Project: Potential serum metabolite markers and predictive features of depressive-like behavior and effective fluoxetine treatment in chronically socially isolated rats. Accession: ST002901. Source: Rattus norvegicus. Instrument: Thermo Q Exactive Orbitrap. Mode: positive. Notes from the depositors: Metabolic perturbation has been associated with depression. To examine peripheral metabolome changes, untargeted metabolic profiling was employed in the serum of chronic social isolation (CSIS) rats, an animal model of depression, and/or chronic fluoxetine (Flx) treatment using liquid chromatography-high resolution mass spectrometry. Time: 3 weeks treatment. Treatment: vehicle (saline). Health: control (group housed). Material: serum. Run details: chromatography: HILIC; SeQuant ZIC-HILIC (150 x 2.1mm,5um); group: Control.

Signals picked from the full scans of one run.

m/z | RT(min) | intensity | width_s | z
369.1182 | 16.89 | 1.0e5 | 17 | -
142.0859 | 16.89 | 9.9e4 | 63 | -
527.2499 | 16.89 | 9.7e4 | 13 | -
315.1866 | 16.89 | 9.0e4 | 13 | -
399.1429 | 16.89 | 8.5e4 | 20 | -
242.0579 | 16.89 | 8.4e4 | 17 | -
251.1849 | 16.89 | 6.9e4 | 92 | -
215.0871 | 16.89 | 6.5e4 | 20 | -
140.0703 | 16.89 | 5.7e4 | 17 | -
272.1709 | 16.89 | 5.4e4 | 13 | -
133.0315 | 16.89 | 5.3e4 | 20 | -
91.0945 | 16.89 | 4.9e4 | 387 | -
146.1172 | 16.89 | 4.5e4 | 60 | -
180.1013 | 16.89 | 3.9e4 | 33 | -
85.0773 | 16.89 | 3.8e4 | 23 | -
210.0570 | 16.89 | 3.8e4 | 50 | -
98.0961 | 16.89 | 2.7e4 | 56 | -
213.1592 | 16.89 | 2.5e4 | 53 | -
376.3193 | 16.89 | 2.5e4 | 23 | -
298.1863 | 16.89 | 2.0e4 | 26 | -
147.1073 | 16.95 | 1.2e6 | 13 | -
130.0810 | 16.95 | 6.2e5 | 13 | -
84.0572 | 16.95 | 5.7e5 | 33 | -
147.1203 | 16.95 | 4.8e5 | 13 | -
90.0943 | 16.95 | 3.2e5 | 17 | -
369.2483 | 16.95 | 1.4e5 | 17 | -
156.1016 | 16.95 | 5.3e4 | 23 | -
83.0807 | 16.95 | 5.0e4 | 80 | -
171.1125 | 16.95 | 4.7e4 | 40 | -
100.0780 | 16.95 | 3.7e4 | 27 | -
137.9871 | 16.95 | 3.1e4 | 63 | -
80.0367 | 16.95 | 2.7e4 | 129 | -
82.0651 | 16.95 | 2.4e4 | 301 | -
118.1225 | 16.95 | 2.3e4 | 30 | -
83.0577 | 17.00 | 4.9e5 | 33 | -
524.3700 | 17.00 | 1.7e5 | 27 | 1
184.1076 | 17.00 | 1.0e5 | 23 | -
60.0809 | 17.00 | 7.8e4 | 73 | -
337.1808 | 17.00 | 7.8e4 | 17 | -
126.0660 | 17.00 | 7.4e4 | 559 | -
522.3538 | 17.00 | 6.7e4 | 20 | -
138.0911 | 17.00 | 6.5e4 | 685 | -
173.1282 | 17.00 | 6.3e4 | 36 | -
212.0947 | 17.00 | 5.4e4 | 26 | -
138.0544 | 17.00 | 5.0e4 | 43 | -
236.0831 | 17.00 | 4.9e4 | 539 | -
180.0652 | 17.00 | 4.4e4 | 390 | -
130.0649 | 17.00 | 3.6e4 | 63 | -
520.5071 | 17.00 | 3.6e4 | 198 | -
760.5783 | 17.00 | 3.5e4 | 20 | -
174.1233 | 17.00 | 3.4e4 | 33 | -
291.1541 | 17.00 | 3.1e4 | 17 | -
202.1070 | 17.00 | 2.2e4 | 23 | -
351.2112 | 17.06 | 5.4e4 | 20 | -
275.2069 | 17.06 | 3.4e4 | 40 | -
546.3513 | 17.06 | 3.2e4 | 36 | -
72.0443 | 17.06 | 2.9e4 | 238 | -
205.1542 | 17.11 | 5.9e5 | 13 | -
74.0599 | 17.11 | 5.6e5 | 60 | -
123.5940 | 17.11 | 3.4e5 | 13 | -
229.1542 | 17.11 | 5.5e4 | 23 | -
117.1020 | 17.11 | 4.3e4 | 17 | -
83.0739 | 17.11 | 2.7e4 | 20 | -
241.1288 | 17.17 | 1.4e6 | 13 | 1
114.0660 | 17.17 | 7.5e5 | 43 | -
204.1338 | 17.17 | 3.2e5 | 13 | -
60.0445 | 17.17 | 3.0e5 | 13 | -
114.0911 | 17.17 | 2.4e5 | 324 | -
226.1156 | 17.17 | 1.9e5 | 13 | -
150.0580 | 17.17 | 1.2e5 | 149 | -
263.1107 | 17.17 | 1.2e5 | 13 | -
260.1962 | 17.17 | 1.2e5 | 13 | -
121.0682 | 17.17 | 1.1e5 | 13 | -
238.1113 | 17.17 | 7.6e4 | 751 | -
279.1542 | 17.17 | 6.2e4 | 30 | -
239.0967 | 17.17 | 4.6e4 | 476 | -
178.1222 | 17.17 | 4.6e4 | 612 | -
164.0916 | 17.17 | 4.1e4 | 96 | -
148.0965 | 17.17 | 3.7e4 | 20 | -
144.0805 | 17.17 | 2.9e4 | 106 | -
178.0705 | 17.17 | 2.6e4 | 112 | -
109.0713 | 17.17 | 1.7e4 | 20 | -
128.0703 | 17.22 | 8.1e5 | 49 | 1
130.1588 | 17.22 | 6.0e5 | 17 | -
110.0599 | 17.22 | 1.1e5 | 578 | -
97.0758 | 17.22 | 9.6e4 | 225 | -
133.1049 | 17.22 | 8.4e4 | 102 | -
246.1328 | 17.22 | 5.8e4 | 76 | -
123.0912 | 17.22 | 4.9e4 | 36 | -
146.0598 | 17.22 | 4.7e4 | 241 | -
279.2017 | 17.22 | 4.5e4 | 13 | -
65.0192 | 17.22 | 3.4e4 | 23 | -
154.0495 | 17.22 | 3.2e4 | 142 | -
77.0911 | 17.22 | 2.9e4 | 33 | -
187.1912 | 17.22 | 2.6e4 | 43 | -
156.0717 | 17.22 | 2.5e4 | 53 | -
129.1044 | 17.22 | 2.4e4 | 139 | -
153.1019 | 17.22 | 2.3e4 | 261 | -
345.1474 | 17.22 | 2.3e4 | 16 | -
165.1118 | 17.22 | 2.3e4 | 43 | -
